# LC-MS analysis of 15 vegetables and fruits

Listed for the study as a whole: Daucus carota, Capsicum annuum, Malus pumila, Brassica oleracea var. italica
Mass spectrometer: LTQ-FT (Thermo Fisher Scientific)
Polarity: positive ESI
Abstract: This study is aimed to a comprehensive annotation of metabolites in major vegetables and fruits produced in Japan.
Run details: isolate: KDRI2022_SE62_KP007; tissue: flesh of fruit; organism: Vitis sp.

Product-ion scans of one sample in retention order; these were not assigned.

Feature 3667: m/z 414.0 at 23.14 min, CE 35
294.0 17
324.0 100
395.8 19

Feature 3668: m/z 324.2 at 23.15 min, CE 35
268.1 100

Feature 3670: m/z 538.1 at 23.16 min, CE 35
231.0 6
306.0 13
317.0 4
334.0 100
409.1 79
520.2 11

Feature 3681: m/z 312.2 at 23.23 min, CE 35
131.9 100
294.1 18

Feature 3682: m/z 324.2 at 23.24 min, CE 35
268.2 100

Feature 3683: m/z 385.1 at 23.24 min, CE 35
259.0 12
264.9 8
277.0 38
294.9 87
306.9 8
325.0 54
337.0 6
349.0 49
367.1 100

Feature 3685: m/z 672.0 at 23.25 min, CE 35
307.1 16
387.3 15
403.9 8
421.1 9
433.7 22
448.2 11
455.5 8
481.2 100
482.4 23
492.0 25
519.5 28
523.2 14
539.0 5
543.3 7
567.5 8
574.1 12
583.9 5
586.4 65
628.4 15
654.3 44

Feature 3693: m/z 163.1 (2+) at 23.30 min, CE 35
85.0 9
88.9 7
96.9 16
102.8 4
107.0 15
114.9 6
116.9 50
127.0 14
135.0 10
144.9 100

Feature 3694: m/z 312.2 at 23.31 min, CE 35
131.9 100
222.0 8
294.2 13
303.2 6

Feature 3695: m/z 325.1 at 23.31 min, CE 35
163.9 4
215.0 7
254.0 6
260.0 5
268.4 32
269.2 100
270.2 19
272.1 11
289.9 39
308.0 19

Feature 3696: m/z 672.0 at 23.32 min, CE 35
307.2 39
357.8 16
388.5 11
456.4 37
481.3 100
482.5 30
492.0 17
519.0 30
523.6 53
573.6 67
577.4 4
579.1 55
585.8 26
595.7 7
599.7 8
653.9 19
655.2 11

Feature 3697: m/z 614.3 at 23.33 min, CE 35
256.9 68
307.6 36
329.2 12
337.3 33
350.9 17
356.1 54
415.2 31
434.5 59
446.0 18
457.3 18
464.2 31
484.1 41
485.2 100
506.2 46
507.1 23
515.9 48
532.1 61
568.4 46
569.4 30
596.2 88
596.8 43
597.6 23

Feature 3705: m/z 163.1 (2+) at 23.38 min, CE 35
84.9 9
88.9 5
96.9 19
106.9 14
114.9 7
116.9 46
126.9 15
135.0 12
144.9 100

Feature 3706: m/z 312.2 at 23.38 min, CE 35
132.0 100
294.1 7
302.9 6

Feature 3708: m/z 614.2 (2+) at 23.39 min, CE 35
274.9 27
337.3 13
355.2 25
370.4 21
415.7 16
426.5 19
467.5 71
484.3 17
485.0 30
516.2 28
518.1 36
523.5 99
524.2 67
529.8 49
548.4 65
561.1 53
569.1 70
577.9 14
595.9 100
599.1 33
599.9 27
848.1 26

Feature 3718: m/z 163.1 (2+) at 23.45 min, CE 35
84.9 10
96.9 17
102.8 5
106.9 12
114.9 9
116.9 55
126.9 15
135.0 14
144.9 100

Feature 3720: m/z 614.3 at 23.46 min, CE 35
178.2 47
271.0 21
355.0 26
356.0 37
421.9 23
443.9 11
473.2 19
484.3 100
485.3 98
505.1 11
514.0 16
530.1 49
542.0 7
568.2 21
589.5 62
596.1 87

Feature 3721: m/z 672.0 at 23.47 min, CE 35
387.3 13
388.5 15
426.3 31
448.0 20
450.4 23
479.2 70
481.2 51
482.5 100
492.1 17
495.3 12
501.1 17
511.9 17
519.1 65
519.8 11
523.2 25
538.2 31
539.2 42
578.3 54
593.4 38
628.1 19
653.7 94
654.4 94

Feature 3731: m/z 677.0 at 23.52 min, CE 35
307.6 23
308.2 16
489.3 6
497.1 100
502.4 5
543.1 9
570.5 16
647.0 8
658.6 17

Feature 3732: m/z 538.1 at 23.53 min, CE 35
231.0 7
306.1 9
317.0 7
334.1 100
409.1 78
520.2 14
521.3 5

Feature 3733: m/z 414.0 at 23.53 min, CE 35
294.1 14
324.1 100
353.9 4
395.4 4
396.1 12

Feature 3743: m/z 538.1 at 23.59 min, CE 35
231.0 7
306.0 13
317.1 6
334.0 100
409.2 77
520.2 12

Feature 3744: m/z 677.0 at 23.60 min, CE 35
484.9 100
497.3 16
508.2 43
514.6 85
622.0 13
659.2 96
659.9 72

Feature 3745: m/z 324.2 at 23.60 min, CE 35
268.2 100

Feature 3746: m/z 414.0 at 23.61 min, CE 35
294.1 14
305.9 4
324.0 100
395.4 4
396.1 12

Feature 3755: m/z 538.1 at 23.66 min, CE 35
231.0 6
306.1 10
317.2 5
334.0 100
409.1 74
520.2 11

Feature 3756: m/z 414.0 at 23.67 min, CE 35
294.1 13
306.1 5
324.1 100
378.0 4
395.6 27
396.4 5
405.0 4

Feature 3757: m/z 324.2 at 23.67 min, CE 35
268.1 100

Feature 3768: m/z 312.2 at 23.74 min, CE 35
132.0 100
294.0 10

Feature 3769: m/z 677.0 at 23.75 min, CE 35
257.1 31
398.8 17
414.1 20
497.2 100
527.3 12
546.1 20
576.5 17
579.3 52
583.3 14
587.1 32
589.5 21
628.4 67
631.0 28
632.6 9
659.1 44

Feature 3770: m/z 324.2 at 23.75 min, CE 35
268.1 100

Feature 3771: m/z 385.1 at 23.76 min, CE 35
132.0 15
259.0 16
264.9 6
277.0 38
295.0 94
307.0 7
324.9 57
330.9 4
337.1 9
349.1 44
367.0 100

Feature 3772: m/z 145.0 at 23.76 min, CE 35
84.8 9
96.9 6
98.8 24
126.9 100

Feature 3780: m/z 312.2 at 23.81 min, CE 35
132.0 100

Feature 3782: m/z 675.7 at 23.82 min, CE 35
307.0 11
308.1 9
364.0 32
379.3 14
478.5 100
485.8 13
513.0 21
536.2 89
540.2 52
576.1 20
577.5 45
594.3 71
599.1 31
615.3 82
639.9 13

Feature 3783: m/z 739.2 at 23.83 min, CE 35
259.0 36
322.9 14
416.9 75
440.3 38
454.7 39
457.4 28
474.9 100
555.0 61
588.9 38
616.8 68
672.0 25

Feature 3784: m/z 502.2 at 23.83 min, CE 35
144.8 21
163.0 35
192.5 9
205.1 11
209.1 100
259.0 19
289.1 7
307.5 15
314.1 39
318.4 19
321.7 61
325.0 62
335.1 7
340.2 40
368.1 6
371.4 90
373.4 11
383.1 24
404.1 36
465.8 67
484.4 41
485.4 27

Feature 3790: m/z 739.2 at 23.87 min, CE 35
251.2 86
284.8 62
417.0 100
420.9 23
436.7 34
520.8 85
533.0 13
538.1 19
568.1 56
573.0 46
589.4 43
607.3 65
612.0 80
635.1 75
640.7 21
701.3 35
720.6 33

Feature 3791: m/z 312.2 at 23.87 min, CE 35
131.9 100
294.2 7

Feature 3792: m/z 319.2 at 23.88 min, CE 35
157.0 5
158.1 7
175.0 100
217.1 17
257.1 45
259.1 7
284.1 6
301.2 10

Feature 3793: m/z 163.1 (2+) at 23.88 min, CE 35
84.9 12
96.9 17
106.9 14
115.0 5
116.9 45
121.0 5
126.9 14
134.9 10
144.9 100

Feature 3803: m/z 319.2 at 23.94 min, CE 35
158.0 5
175.0 100
217.1 13
257.1 29
301.2 7

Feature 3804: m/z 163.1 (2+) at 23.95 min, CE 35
84.9 9
96.8 13
106.9 15
114.9 11
116.9 55
121.0 6
126.9 15
135.0 10
144.8 100

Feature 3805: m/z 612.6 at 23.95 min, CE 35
227.2 28
239.0 39
289.4 29
308.1 57
347.1 31
377.1 44
414.4 64
434.8 41
444.2 21
461.2 73
462.0 31
463.4 12
473.4 46
481.0 47
483.7 29
484.3 33
489.7 71
497.2 47
575.8 43
580.1 100
594.4 64
595.1 72

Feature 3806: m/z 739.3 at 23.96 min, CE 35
357.0 12
407.2 26
545.8 28
607.3 35
608.3 86
610.5 24
640.6 56
665.0 50
689.2 100
720.8 43

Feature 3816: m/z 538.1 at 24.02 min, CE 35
231.0 8
306.1 12
317.1 5
334.0 100
409.1 74
520.1 11

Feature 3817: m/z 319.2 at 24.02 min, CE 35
157.0 4
158.0 6
175.0 100
217.1 12
257.2 25
301.1 7

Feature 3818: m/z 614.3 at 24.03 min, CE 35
211.3 11
266.1 17
307.5 30
323.0 15
333.6 24
342.2 30
345.3 20
355.1 32
371.2 49
399.2 10
432.4 15
436.4 31
447.4 16
479.5 17
482.3 13
483.2 75
499.7 14
551.8 11
562.3 17
570.5 15
583.9 42
596.1 100

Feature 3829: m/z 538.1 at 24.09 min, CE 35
231.0 5
306.1 10
317.2 5
334.0 100
409.1 66
520.2 9

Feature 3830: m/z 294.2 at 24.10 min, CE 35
276.1 100

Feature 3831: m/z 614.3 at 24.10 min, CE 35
272.3 9
298.1 17
302.1 25
306.8 13
344.1 17
409.3 10
427.3 32
433.5 21
461.9 12
464.4 21
481.3 11
485.1 46
498.6 12
506.1 24
536.1 11
569.6 89
576.0 100
578.2 21
595.6 90
596.2 53

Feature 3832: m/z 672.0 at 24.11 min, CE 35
197.1 49
227.4 12
235.0 23
307.0 22
319.1 100
348.3 28
378.2 16
387.2 10
473.0 63
473.8 10
481.3 62
482.3 23
492.0 17
501.1 65
521.6 24
539.9 17
581.4 81
611.0 14
622.6 63
654.6 49

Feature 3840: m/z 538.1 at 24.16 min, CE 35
231.0 9
306.1 11
317.1 5
334.0 100
409.1 72
520.2 12

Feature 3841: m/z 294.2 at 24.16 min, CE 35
276.1 100

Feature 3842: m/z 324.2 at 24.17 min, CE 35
268.1 100

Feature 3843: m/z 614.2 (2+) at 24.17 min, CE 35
290.0 10
298.1 42
307.6 70
355.0 84
367.6 72
386.7 30
410.9 25
425.2 47
434.1 30
439.2 36
455.3 48
483.3 16
484.5 11
500.9 78
514.5 13
516.4 10
524.8 32
552.0 14
568.1 85
578.2 100
597.3 30
883.8 37

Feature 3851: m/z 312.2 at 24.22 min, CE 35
132.0 100
294.1 9

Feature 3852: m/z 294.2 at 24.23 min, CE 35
276.1 100

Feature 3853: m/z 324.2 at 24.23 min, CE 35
268.2 100

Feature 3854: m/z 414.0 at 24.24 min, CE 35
294.0 15
324.0 100
395.3 5
395.9 22
